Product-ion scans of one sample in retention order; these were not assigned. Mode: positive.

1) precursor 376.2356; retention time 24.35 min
* [303.1884:79]
* [302.1849:36]
* [293.2011:62]
* [292.2097:100]
* [209.1242:39]

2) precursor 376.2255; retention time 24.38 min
* [302.1855:100]
* [293.1946:65]
* [292.2019:55]
* [210.1387:59]
* [209.1234:61]

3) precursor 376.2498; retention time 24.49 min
* [370.7068:46]
* [302.2051:100]
* [293.1956:46]
* [292.1972:72]
* [275.2087:40]
* [253.2960:43]
* [209.1234:46]

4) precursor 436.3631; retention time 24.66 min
* [220.1770:17]
* [219.1731:100]
* [202.1710:7]
* [201.1606:26]
* [183.1729:13]
* [161.1263:6]
* [137.0934:9]
* [131.0865:7]
* [123.1175:8]
* [109.1039:10]
* [109.0682:7]
* [95.0880:11]
* [95.0510:8]
* [81.0693:24]

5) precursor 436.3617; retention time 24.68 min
* [237.1835:7]
* [220.1779:13]
* [219.1747:100]
* [201.1644:27]
* [183.1744:12]
* [175.1534:9]
* [159.1156:5]
* [123.1151:12]
* [109.0998:14]
* [105.0681:6]
* [95.0859:10]
* [85.1001:5]
* [83.0817:5]
* [81.0709:18]

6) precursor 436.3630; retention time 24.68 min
* [237.1817:8]
* [220.1787:18]
* [219.1749:100]
* [201.1621:22]
* [183.1744:17]
* [175.1476:9]
* [159.1180:6]
* [145.0958:6]
* [123.1222:6]
* [109.1022:15]
* [109.0632:6]
* [105.0691:6]
* [95.0872:9]
* [81.0697:11]

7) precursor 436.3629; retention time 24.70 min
* [220.1793:16]
* [219.1742:100]
* [201.1626:27]
* [183.1728:14]
* [175.1470:5]
* [161.1311:6]
* [145.0990:9]
* [123.1169:8]
* [121.0976:5]
* [119.0854:5]
* [109.1004:16]
* [109.0646:7]
* [95.0870:10]
* [81.0699:11]

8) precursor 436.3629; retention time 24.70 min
* [237.1850:5]
* [220.1795:20]
* [219.1741:100]
* [201.1649:27]
* [183.1750:22]
* [175.1456:8]
* [145.0999:6]
* [123.1164:11]
* [119.0872:5]
* [109.1010:14]
* [105.0704:6]
* [95.0862:11]
* [93.0688:5]
* [81.0689:14]

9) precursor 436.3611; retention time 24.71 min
* [220.1761:15]
* [219.1733:100]
* [201.1640:23]
* [191.1757:5]
* [183.1737:19]
* [175.1495:6]
* [145.0995:9]
* [123.1165:14]
* [121.0998:5]
* [109.1015:14]
* [95.0860:9]
* [85.0997:6]
* [81.0695:18]
* [71.0857:6]

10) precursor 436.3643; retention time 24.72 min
* [221.1848:5]
* [220.1789:18]
* [219.1758:100]
* [201.1620:29]
* [183.1748:21]
* [175.1478:5]
* [161.1345:5]
* [145.1012:5]
* [123.1185:8]
* [119.0867:5]
* [109.1011:18]
* [105.0700:8]
* [95.0847:11]
* [81.0698:15]

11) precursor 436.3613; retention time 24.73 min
* [237.1827:5]
* [220.1792:14]
* [219.1742:100]
* [201.1612:25]
* [191.1775:4]
* [183.1735:22]
* [175.1483:6]
* [145.0986:8]
* [123.1160:4]
* [109.0993:13]
* [105.0709:7]
* [95.0847:12]
* [85.1008:4]
* [81.0701:14]

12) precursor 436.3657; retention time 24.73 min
* [220.1792:19]
* [219.1743:100]
* [202.1636:6]
* [201.1652:21]
* [183.1744:19]
* [161.1343:5]
* [145.1020:6]
* [123.1166:11]
* [109.0992:19]
* [105.0747:5]
* [97.0981:5]
* [95.0853:11]
* [82.0730:5]
* [81.0703:19]

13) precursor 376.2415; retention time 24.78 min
* [374.3182:26]
* [358.2496:27]
* [303.1798:29]
* [302.1867:100]
* [294.1812:23]
* [293.1946:58]
* [292.2744:23]
* [292.2011:80]
* [275.1751:44]
* [209.1317:37]
* [125.0709:24]

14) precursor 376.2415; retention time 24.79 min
* [358.2469:27]
* [303.1870:34]
* [302.1840:83]
* [292.1998:100]
* [209.1360:57]

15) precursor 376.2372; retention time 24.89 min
* [359.2625:33]
* [302.1804:100]
* [293.1875:79]
* [292.2053:88]
* [219.1166:45]

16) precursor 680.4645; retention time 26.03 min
* [665.4431:9]
* [664.4473:52]
* [663.4498:100]
* [608.3933:14]
* [607.5621:9]
* [607.3895:28]
* [551.3466:11]
* [446.3694:6]
* [445.3827:5]
* [418.3445:5]
* [219.1731:5]
* [109.1116:5]

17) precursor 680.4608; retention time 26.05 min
* [665.4521:10]
* [664.4608:39]
* [663.6906:5]
* [663.5732:17]
* [663.4526:100]
* [609.3856:6]
* [608.4562:10]
* [608.3889:16]
* [607.3878:48]
* [552.3337:8]
* [551.3632:8]
* [445.3655:9]

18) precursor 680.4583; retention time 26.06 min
* [665.4615:15]
* [664.5020:32]
* [664.4503:56]
* [663.4516:100]
* [608.3778:24]
* [607.3909:20]
* [552.3216:6]
* [551.3350:7]
* [417.3532:6]

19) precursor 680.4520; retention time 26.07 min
* [665.5537:7]
* [665.4554:8]
* [664.4509:56]
* [663.4554:100]
* [609.3975:6]
* [608.3946:15]
* [607.3777:52]
* [552.3316:8]
* [551.3210:7]
* [446.3706:7]
* [427.3448:5]

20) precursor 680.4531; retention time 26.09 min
* [665.4575:10]
* [664.4563:42]
* [663.8243:4]
* [663.7421:4]
* [663.4456:100]
* [643.1729:5]
* [609.5998:4]
* [609.3575:5]
* [608.5407:4]
* [608.3998:14]
* [607.7251:4]
* [607.3903:42]
* [551.3234:7]
* [445.4207:4]

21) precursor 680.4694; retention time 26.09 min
* [665.4504:13]
* [664.4514:56]
* [663.7192:5]
* [663.6248:8]
* [663.4517:100]
* [608.4431:10]
* [608.3794:16]
* [607.5990:3]
* [607.3955:41]
* [552.3240:7]
* [551.3766:7]
* [551.3200:8]
* [495.3296:3]

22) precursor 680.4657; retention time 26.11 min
* [665.5357:4]
* [665.4606:11]
* [664.4488:42]
* [663.4468:100]
* [609.4114:4]
* [608.4933:5]
* [608.3773:22]
* [607.3939:37]
* [552.3212:8]
* [551.3226:9]

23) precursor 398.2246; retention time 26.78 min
* [398.2375:100]

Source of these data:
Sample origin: Eremophila warnesii
Acquired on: micrOTOF-Q II
Study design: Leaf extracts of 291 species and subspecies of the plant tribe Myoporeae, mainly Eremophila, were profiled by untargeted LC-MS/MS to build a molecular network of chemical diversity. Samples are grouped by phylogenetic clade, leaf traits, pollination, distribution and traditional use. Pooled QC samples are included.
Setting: eremean
Phylogenetic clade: h
Material: leaf extract
Study: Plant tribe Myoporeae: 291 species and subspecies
